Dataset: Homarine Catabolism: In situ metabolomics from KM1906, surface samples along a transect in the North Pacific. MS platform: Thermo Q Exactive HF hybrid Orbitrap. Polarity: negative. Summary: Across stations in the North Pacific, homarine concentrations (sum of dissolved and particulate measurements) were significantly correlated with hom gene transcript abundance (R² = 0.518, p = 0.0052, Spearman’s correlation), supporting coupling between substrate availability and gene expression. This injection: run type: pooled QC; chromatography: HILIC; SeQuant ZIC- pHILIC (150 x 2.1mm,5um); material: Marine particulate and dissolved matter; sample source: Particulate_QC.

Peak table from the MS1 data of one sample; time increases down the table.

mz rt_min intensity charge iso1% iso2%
172.007 13.70 5.5e4 - - -
257.939 13.70 4.7e4 - - -
94.956 13.72 4.0e5 - - -
150.950 13.72 3.3e5 - - -
170.833 13.72 3.2e5 - - -
210.931 13.72 2.8e5 - - -
152.947 13.72 1.4e5 - - -
155.946 13.73 7.2e4 - - -
142.962 13.73 4.5e4 - - -
191.975 13.75 2.1e5 - - -
283.630 13.76 5.4e4 - - -
103.998 13.76 5.1e4 - - -
235.953 13.76 4.9e4 - - -
129.055 13.78 8.6e4 - - -
146.024 13.78 5.6e4 - - -
135.970 13.79 6.3e4 - - -
164.046 13.79 5.8e4 - - -
288.958 13.79 5.4e4 - - -
61.017 13.81 2.5e5 - - -
212.235 13.81 1.2e5 - - -
227.058 13.81 7.2e4 - - -
98.955 13.82 3.5e5 - - -
68.013 13.82 3.3e5 - - -
65.013 13.82 3.0e5 - - -
150.066 13.82 2.0e5 - - -
187.062 13.82 9.0e4 - - -
190.073 13.82 7.8e4 - - -
185.083 13.82 7.1e4 - - -
135.055 13.82 5.2e4 - - -
66.009 13.84 1.5e5 - - -
259.023 13.84 8.0e4 - - -
268.899 13.84 6.9e4 - - -
116.927 13.85 2.3e5 - - -
665.215 13.85 2.2e5 - - -
176.932 13.87 3.6e5 - - -
367.036 13.87 2.0e5 - - -
214.917 13.88 3.0e5 - - -
272.855 13.88 2.1e5 - - -
256.877 13.90 3.7e5 - - -
92.049 13.90 2.9e5 - - -
